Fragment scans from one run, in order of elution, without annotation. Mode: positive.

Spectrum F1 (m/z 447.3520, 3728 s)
85.0714 (21), 99.0795 (16), 141.0496 (73), 148.9673 (8), 289.0473 (100), 307.1618 (29), 429.3831 (4)

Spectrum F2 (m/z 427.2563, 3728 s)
179.0024 (1), 180.9824 (1), 194.9980 (4), 196.9776 (1), 197.0136 (7), 198.9929 (2), 210.9930 (7), 213.0087 (7), 214.9881 (3), 229.0038 (15), 247.0664 (2), 261.0820 (1), 263.0615 (5), 265.0770 (14), 277.0771 (1), 279.0567 (4), 279.0930 (10), 281.0721 (12), 295.0880 (6), 297.0674 (6), 345.1750 (1), 347.1562 (5), 363.1512 (2), 427.2558 (100)

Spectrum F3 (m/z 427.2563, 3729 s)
164.9103 (7), 178.9396 (60), 194.9281 (7), 247.0106 (87), 261.0071 (85), 262.9855 (9), 276.9654 (4), 279.0165 (4), 329.0554 (100), 343.1136 (4), 345.1102 (6), 347.0882 (4), 409.3987 (4), 411.0941 (5), 427.2512 (26)

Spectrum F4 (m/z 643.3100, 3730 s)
95.0869 (91), 97.9678 (41), 109.1026 (86), 111.1098 (35), 142.9519 (39), 152.0084 (44), 155.0161 (42), 184.0739 (59), 267.2681 (51), 311.2967 (44), 312.7956 (44), 316.9153 (43), 339.8940 (40), 342.0045 (100), 362.7759 (50), 404.0534 (44), 418.9410 (42), 494.1746 (42), 550.4703 (43), 583.7177 (53)

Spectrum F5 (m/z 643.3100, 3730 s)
267.1890 (36), 268.2004 (18), 269.2914 (18), 313.3619 (2), 339.9889 (7), 341.9886 (11), 372.3868 (2), 433.2699 (2), 467.4250 (2), 496.1412 (2), 571.5904 (2), 580.5305 (2), 608.6458 (5), 613.5418 (5), 624.5291 (7), 625.4593 (27), 626.3096 (100), 627.2870 (3), 633.9675 (4)

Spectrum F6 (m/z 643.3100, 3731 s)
267.1930 (35), 268.1815 (8), 269.2538 (13), 340.0850 (5), 341.1715 (2), 342.0259 (20), 364.4251 (3), 397.4177 (3), 433.1458 (3), 571.6050 (2), 579.9296 (3), 604.8139 (4), 608.4290 (2), 624.5558 (15), 625.7008 (53), 626.3984 (100), 636.7410 (3)

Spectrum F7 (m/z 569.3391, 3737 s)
224.9911 (3), 238.9696 (8), 240.9859 (22), 252.9857 (2), 254.9652 (8), 255.0016 (9), 256.9812 (13), 270.9976 (3), 307.0700 (13), 321.0496 (9), 323.0650 (99), 325.0809 (18), 337.0806 (19), 339.0609 (20), 389.1487 (18), 403.1423 (2), 405.1440 (100), 407.1596 (28), 419.1596 (7), 421.1423 (8), 457.1719 (3), 471.2285 (8), 487.2232 (25), 489.2387 (14), 513.3557 (3)

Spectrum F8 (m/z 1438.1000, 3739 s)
705.7227 (4), 706.6193 (92), 707.5443 (2), 720.6948 (11), 732.5863 (100), 733.6511 (3), 746.6287 (14), 889.6974 (6), 915.6431 (7), 916.7236 (3), 1379.0798 (5)

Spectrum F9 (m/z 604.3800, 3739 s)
159.1038 (3), 215.1230 (2), 223.0431 (18), 225.0608 (3), 241.1046 (23), 271.2034 (6), 279.0887 (100), 297.1518 (28), 335.1819 (39), 343.0873 (16), 353.1855 (16), 361.2033 (5), 399.2478 (14), 429.3193 (5), 437.1201 (13), 485.5049 (5), 493.1863 (44), 549.2856 (51), 575.3811 (8), 587.0486 (4)

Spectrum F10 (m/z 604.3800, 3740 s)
159.1041 (6), 223.0789 (27), 225.0649 (4), 241.0405 (23), 271.2826 (4), 279.0721 (100), 297.0870 (31), 335.2629 (47), 343.1142 (18), 353.2847 (17), 361.1432 (4), 373.1550 (3), 399.1347 (17), 429.2914 (6), 437.2475 (16), 475.3375 (2), 493.1653 (56), 549.2144 (68), 575.3132 (10), 585.5616 (3), 587.3306 (2)

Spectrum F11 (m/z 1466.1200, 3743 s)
706.7089 (7), 732.6523 (70), 733.6371 (100), 734.6041 (71), 746.6873 (9), 747.6194 (14), 748.6981 (11), 759.6731 (2), 760.6941 (9), 915.8477 (3), 916.7465 (8), 917.7529 (4), 1407.1561 (10)

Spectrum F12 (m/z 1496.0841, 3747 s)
690.8065 (12), 732.6321 (70), 733.6650 (60), 734.7455 (30), 735.6663 (18), 736.8501 (8), 747.6727 (3), 749.4519 (10), 760.7029 (8), 761.3960 (12), 762.7061 (37), 763.7975 (30), 764.6825 (100), 776.7417 (15), 778.5287 (4), 788.6276 (9), 789.6776 (29), 790.7063 (14), 832.7919 (7), 950.8293 (10), 971.8223 (4), 977.0629 (8), 1129.7310 (3), 1213.8218 (6), 1437.1298 (16)

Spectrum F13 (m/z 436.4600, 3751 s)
170.1424 (4), 172.1404 (5), 177.1933 (2), 184.1582 (6), 191.1966 (2), 195.1618 (2), 198.1979 (7), 205.2154 (2), 212.1765 (9), 223.2099 (3), 226.1969 (9), 233.2385 (3), 240.2571 (12), 254.2530 (14), 268.2419 (17), 279.2619 (2), 282.2762 (31), 296.2910 (19), 307.3488 (2), 310.3396 (19), 324.3268 (21), 338.3606 (20), 352.3605 (19), 366.3987 (13), 380.4265 (8), 401.4601 (57), 418.4547 (13), 419.4985 (100)

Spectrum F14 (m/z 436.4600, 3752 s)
111.0890 (2), 149.1307 (2), 156.1277 (3), 170.1546 (3), 184.1791 (5), 191.2054 (3), 198.1620 (6), 205.2270 (2), 212.1767 (8), 226.2288 (11), 240.2412 (12), 247.2459 (3), 254.2483 (15), 265.2542 (3), 268.2461 (16), 282.2822 (25), 296.2801 (19), 310.3086 (18), 317.3749 (3), 324.3035 (18), 338.3061 (17), 352.3913 (19), 366.3790 (13), 380.4117 (8), 401.4343 (51), 418.4830 (15), 419.4592 (100), 436.4603 (7)

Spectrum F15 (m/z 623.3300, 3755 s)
361.0866 (17), 387.1481 (2), 417.1242 (100), 417.8771 (5), 567.2726 (5)

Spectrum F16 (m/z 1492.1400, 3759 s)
706.6382 (3), 732.6133 (96), 733.6176 (60), 734.5967 (46), 735.4991 (3), 746.7123 (12), 747.7835 (10), 748.7123 (9), 758.6913 (54), 759.6411 (72), 760.6305 (100), 772.7839 (9), 773.7961 (11), 774.6830 (17), 786.6750 (2), 819.7112 (2), 844.7018 (2), 915.6934 (6), 916.5847 (4), 917.6865 (5), 942.7880 (3), 943.7009 (7), 1432.2345 (4), 1433.2540 (12)

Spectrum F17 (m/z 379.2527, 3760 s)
191.0576 (5), 193.0734 (11), 209.0685 (5), 243.1259 (21), 259.1212 (44), 261.1367 (64), 275.1161 (6), 277.1319 (19), 311.1892 (62), 327.1844 (10), 329.1999 (100), 379.2528 (49)

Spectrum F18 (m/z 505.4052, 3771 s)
223.1637 (7), 235.2588 (8), 249.2982 (8), 267.2751 (5), 281.1811 (7), 282.2826 (7), 324.6584 (3), 333.2866 (4), 335.3004 (3), 355.0615 (4), 359.3752 (2), 365.2024 (6), 379.4035 (5), 417.3343 (5), 433.4157 (14), 435.5087 (7), 446.5177 (3), 447.5308 (5), 449.4131 (6), 450.2631 (4), 451.4458 (9), 469.5462 (12), 470.5103 (4), 473.4380 (3), 477.4259 (6), 487.4764 (100), 488.4307 (44), 497.0381 (9)

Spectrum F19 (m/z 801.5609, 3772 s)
184.0977 (8), 203.0996 (5), 219.1063 (100), 660.6133 (5), 728.2909 (9), 783.9478 (15), 784.5897 (21)

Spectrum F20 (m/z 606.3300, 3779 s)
147.1182 (2), 223.0541 (9), 224.0567 (4), 225.0696 (2), 241.0645 (5), 242.0679 (2), 271.2076 (2), 272.2121 (3), 279.1172 (46), 280.1205 (35), 297.1282 (9), 298.1315 (5), 335.1793 (6), 336.1833 (5), 343.0891 (5), 344.0919 (4), 353.1906 (2), 354.1942 (2), 361.1001 (4), 362.1034 (2), 399.1526 (2), 400.1570 (2), 417.1620 (2), 418.1676 (2), 493.1952 (2), 494.1987 (7), 550.2607 (5), 606.3250 (100)

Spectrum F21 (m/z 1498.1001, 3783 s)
690.7498 (8), 706.4815 (3), 716.5769 (8), 730.7504 (14), 732.7747 (12), 733.4903 (2), 734.6661 (4), 749.2205 (3), 766.7743 (100), 767.4691 (12), 783.0556 (8), 792.7456 (11), 795.8464 (7), 822.6742 (4), 851.7643 (3), 915.5531 (5), 948.2178 (3), 949.7726 (6), 976.3574 (4), 1438.9288 (7)

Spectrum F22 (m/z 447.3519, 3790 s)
85.0821 (23), 99.1083 (17), 141.0917 (71), 149.0554 (6), 287.9103 (3), 289.1090 (100), 307.2107 (31), 429.4967 (3)

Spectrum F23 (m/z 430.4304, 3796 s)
95.0770 (8), 119.0990 (4), 178.0828 (7), 179.0018 (8), 209.0363 (12), 262.2367 (7), 264.2666 (5), 317.3700 (9), 318.9819 (71), 319.9676 (6), 320.9307 (100), 331.3543 (8), 332.3674 (7), 333.2986 (11), 341.1611 (28), 342.0842 (59), 343.0774 (20), 346.2748 (7), 348.3016 (5), 360.1515 (15), 365.4086 (5), 370.2775 (6), 374.3834 (9), 395.3699 (5), 398.1625 (5), 402.3502 (6), 413.3913 (76), 430.4272 (73)

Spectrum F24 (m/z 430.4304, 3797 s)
109.0859 (3), 165.1964 (8), 166.2046 (4), 177.0576 (13), 178.1812 (6), 191.1753 (5), 197.1211 (3), 208.9651 (6), 232.1928 (4), 277.2827 (4), 311.3068 (34), 317.3515 (4), 318.3285 (7), 319.2745 (17), 320.8983 (32), 332.2978 (6), 333.3805 (4), 340.2788 (6), 341.1646 (22), 342.0426 (77), 342.9953 (55), 370.4213 (5), 372.4520 (4), 373.3673 (4), 374.3500 (9), 394.3149 (4), 412.4067 (25), 413.3479 (100)

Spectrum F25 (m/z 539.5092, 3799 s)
95.0866 (6), 109.1023 (8), 149.0457 (18), 151.0432 (8), 167.0575 (6), 234.8729 (7), 254.2500 (10), 255.2523 (12), 256.2559 (8), 281.2989 (16), 282.2818 (59), 283.0497 (11), 283.2852 (100), 284.0473 (7), 284.2887 (48), 299.0647 (9), 299.3080 (18), 300.0652 (20), 300.3124 (36), 301.0631 (14), 301.3165 (22), 302.0630 (17), 311.3187 (14), 312.3190 (7), 328.3461 (8), 347.9763 (6), 418.0395 (17), 483.2111 (15)

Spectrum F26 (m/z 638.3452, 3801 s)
95.0866 (5), 97.1023 (3), 109.1022 (3), 114.9828 (2), 119.0862 (3), 146.8584 (2), 147.1185 (11), 148.1223 (3), 239.0494 (5), 283.2664 (8), 311.2952 (4), 315.1389 (6), 316.1401 (3), 337.0268 (30), 338.0308 (12), 384.9828 (2), 393.0908 (33), 394.0936 (28), 469.1253 (5), 470.1251 (11), 481.4251 (2), 525.1850 (18), 526.1891 (61), 555.5798 (3), 562.9642 (3), 570.0184 (2), 581.2487 (14), 582.2520 (100)

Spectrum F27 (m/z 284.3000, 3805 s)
83.0797 (3), 116.1547 (2), 125.1524 (2), 129.0505 (3), 135.1360 (2), 139.1045 (2), 150.1846 (2), 152.1213 (3), 157.1546 (2), 158.1750 (10), 164.1298 (2), 165.1777 (3), 172.1186 (3), 185.2178 (3), 199.2455 (5), 212.1395 (3), 214.2715 (3), 228.2412 (5), 248.2497 (18), 256.2640 (11), 266.2707 (36), 267.2369 (100)

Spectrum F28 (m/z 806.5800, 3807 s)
184.0007 (92), 390.2148 (6), 392.3422 (2), 417.4519 (3), 588.4388 (2), 623.5632 (16), 651.6423 (6), 665.7184 (11), 746.6050 (10), 747.5482 (100), 748.5228 (7), 757.0837 (5), 787.8490 (3), 788.6908 (5), 789.6747 (3), 806.5752 (5)

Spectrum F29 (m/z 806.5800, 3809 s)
184.0189 (83), 390.3623 (5), 549.5488 (2), 588.5018 (2), 623.5845 (20), 651.7202 (4), 665.6514 (8), 746.6768 (9), 747.5680 (100), 748.5983 (5), 757.3241 (3), 787.8875 (4), 788.8104 (6)

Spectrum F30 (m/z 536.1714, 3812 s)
149.0467 (47), 167.0574 (20), 221.0869 (9), 223.0662 (10), 225.0456 (3), 239.0977 (8), 253.2671 (3), 254.2510 (10), 271.2778 (6), 280.2667 (4), 281.0546 (45), 282.2825 (3), 299.0654 (100), 307.3144 (2), 308.2980 (9), 309.3021 (2), 325.3247 (5), 326.9695 (3), 341.0221 (7), 344.9803 (19), 355.0741 (3), 359.0325 (17), 415.0417 (48), 503.1133 (4)

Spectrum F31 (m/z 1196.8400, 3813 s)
107.0501 (5), 149.0610 (8), 163.1133 (19), 205.1244 (9), 219.1764 (100), 220.1798 (47), 221.1821 (6), 415.1792 (12), 416.1822 (9), 471.2418 (6), 472.2479 (5), 563.2337 (33), 564.2362 (48), 565.2400 (22), 619.2969 (20), 620.2997 (39), 621.3033 (22), 675.3591 (15), 676.3632 (38), 677.3659 (27), 731.4214 (11), 732.4263 (41), 733.4295 (33), 788.4914 (12), 789.4915 (13), 844.5540 (8), 845.5557 (10), 901.6159 (9)

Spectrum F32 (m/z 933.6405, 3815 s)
369.3078 (4), 695.7274 (2), 821.4993 (5), 877.5679 (100), 878.6921 (5), 915.6190 (5), 916.6219 (4)

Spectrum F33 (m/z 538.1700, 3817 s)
149.0464 (68), 150.0452 (9), 151.0431 (17), 167.0571 (31), 221.0866 (12), 223.0673 (11), 254.2505 (16), 271.2773 (16), 281.0541 (40), 281.2983 (35), 282.0543 (19), 282.2820 (81), 283.0510 (43), 283.2851 (12), 299.0647 (85), 299.3089 (76), 300.0652 (45), 300.3121 (10), 301.0621 (100), 310.3138 (15), 327.3408 (15), 346.9777 (20), 359.0315 (11), 361.0298 (21), 415.0403 (12), 416.0414 (20), 417.0393 (95), 505.1114 (18)

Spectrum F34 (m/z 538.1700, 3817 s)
281.1848 (29), 282.1563 (13), 283.0216 (14), 299.2752 (8), 309.3255 (4), 447.4218 (3), 465.5686 (2), 504.4262 (5), 505.1316 (37), 520.5293 (14), 521.1706 (100)

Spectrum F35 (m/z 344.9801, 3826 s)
91.8873 (59), 95.0865 (100), 109.1018 (75), 149.1349 (83), 163.0780 (80), 188.8554 (57)

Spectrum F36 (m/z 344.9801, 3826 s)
91.1144 (6), 97.1069 (6), 123.1083 (11), 147.1337 (9), 148.9852 (21), 181.1375 (5), 189.2325 (10), 190.2260 (9), 195.2472 (7), 203.1994 (17), 217.1903 (14), 218.1788 (7), 223.0902 (8), 231.0941 (5), 237.2722 (9), 244.2486 (5), 245.2207 (14), 256.8645 (6), 271.2863 (13), 275.2870 (9), 281.1954 (10), 283.2918 (23), 287.2758 (5), 300.3334 (5), 315.0535 (7), 326.1858 (8), 327.3067 (100), 328.2035 (30)

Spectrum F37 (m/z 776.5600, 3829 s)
184.0788 (4), 364.3724 (2), 385.3228 (20), 386.3065 (32), 387.3087 (30), 390.3010 (96), 391.2986 (100), 392.2784 (59), 392.9034 (2), 436.4122 (3), 635.5905 (22), 758.5500 (36)

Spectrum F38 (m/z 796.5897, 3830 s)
184.0265 (100), 184.9937 (2), 523.5566 (2), 615.7032 (2), 654.7979 (5), 655.6277 (69), 673.5697 (3), 701.3071 (2), 737.5359 (4), 753.5239 (24), 779.6895 (4)

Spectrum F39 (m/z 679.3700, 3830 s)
95.0866 (9), 109.1029 (7), 133.1041 (5), 158.9736 (4), 179.0015 (5), 184.0754 (100), 184.1358 (5), 185.0788 (12), 225.9899 (4), 322.0130 (6), 436.4200 (4), 441.3260 (4), 512.4662 (4), 605.3529 (6), 607.7200 (4)

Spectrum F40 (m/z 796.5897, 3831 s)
184.0051 (100), 185.0599 (4), 523.5450 (3), 615.7673 (2), 655.5590 (91), 673.6271 (3), 737.6843 (7), 753.5565 (43), 761.5892 (3), 778.7568 (3), 779.7422 (4)

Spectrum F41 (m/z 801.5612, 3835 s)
184.0663 (7), 203.1390 (6), 219.1502 (100), 560.2639 (4), 660.7441 (4), 728.3497 (10), 743.7532 (2), 782.9866 (2), 783.9375 (11), 784.6345 (19)

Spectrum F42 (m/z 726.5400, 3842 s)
91.0552 (69), 92.0587 (26), 93.0709 (77), 95.0865 (74), 105.0711 (61), 107.0867 (47), 109.1024 (34), 117.0710 (26), 119.0867 (84), 120.0901 (42), 121.1024 (54), 122.1059 (25), 129.0558 (65), 131.0870 (31), 133.1026 (54), 135.1181 (25), 147.1184 (26), 203.1815 (41), 204.1848 (32), 266.2870 (91), 267.2905 (94), 268.2938 (36), 361.2773 (51), 362.2805 (100), 363.2838 (83), 364.2644 (35), 365.2680 (51), 366.2715 (26)

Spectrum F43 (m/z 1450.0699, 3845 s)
454.4365 (6), 692.5933 (100), 704.8172 (4), 706.8435 (5), 718.5981 (6), 730.9042 (7), 732.3427 (5), 747.4769 (6), 758.7830 (35), 929.6335 (10), 1196.3232 (21), 1391.2999 (14), 1432.1158 (4)

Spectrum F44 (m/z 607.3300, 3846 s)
95.0866 (16), 97.1023 (6), 109.1021 (8), 123.1181 (5), 147.0223 (6), 147.1179 (11), 148.1215 (7), 223.0540 (33), 224.0573 (25), 225.0579 (9), 241.0651 (10), 242.0672 (7), 279.1171 (79), 280.1205 (100), 281.1230 (41), 297.1281 (10), 298.1304 (16), 299.1324 (9), 310.3124 (8), 336.1843 (8), 343.0895 (8), 344.0925 (11), 345.0951 (7), 361.1010 (7), 362.1018 (7), 363.1045 (5), 495.1956 (7), 607.3278 (45)

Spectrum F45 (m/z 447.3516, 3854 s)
85.0885 (23), 99.1168 (19), 141.0867 (73), 149.0478 (7), 287.1636 (2), 289.0934 (100), 307.1726 (37)

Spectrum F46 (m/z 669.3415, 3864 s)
277.2796 (10), 295.2305 (74), 339.9616 (29), 624.3796 (2), 650.4370 (6), 652.1687 (100)

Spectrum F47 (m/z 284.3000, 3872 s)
95.0923 (2), 125.1427 (3), 138.1343 (2), 142.1183 (2), 150.1405 (3), 151.0865 (3), 154.1351 (2), 158.0905 (9), 177.0857 (2), 178.1412 (2), 214.2193 (2), 242.2099 (3), 247.2779 (5), 249.2121 (41), 256.2740 (11), 266.1898 (28), 267.2313 (100)

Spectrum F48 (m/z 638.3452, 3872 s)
95.0866 (2), 97.1021 (2), 283.2661 (2), 337.0254 (4), 338.0290 (2), 393.0903 (9), 394.0929 (6), 525.1852 (8), 526.1885 (26), 581.2479 (13), 582.2516 (100)

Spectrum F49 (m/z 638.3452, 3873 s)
526.2841 (3), 565.6494 (2), 566.5844 (2), 581.2409 (18), 582.2727 (100), 583.2891 (6), 603.6256 (2), 619.7210 (3), 620.7342 (10), 621.5738 (23)

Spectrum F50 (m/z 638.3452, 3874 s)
526.2602 (2), 565.5745 (3), 566.5625 (2), 581.2566 (17), 582.2906 (100), 583.0484 (7), 619.7548 (3), 620.8143 (10), 621.4512 (24)

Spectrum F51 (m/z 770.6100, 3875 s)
184.0318 (100), 185.0092 (23), 186.0158 (8), 628.5778 (2), 629.6212 (22)

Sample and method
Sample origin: Mus musculus
Mass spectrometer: LTQ Orbitrap Velos
Preparation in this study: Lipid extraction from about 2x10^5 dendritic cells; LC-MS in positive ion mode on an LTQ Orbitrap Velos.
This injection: material: dendritic cells; treatment: West Nile virus wild type (WNV-NY); method: lipidomics, positive mode, LTQ Orbitrap Velos; time: 12 h
Title: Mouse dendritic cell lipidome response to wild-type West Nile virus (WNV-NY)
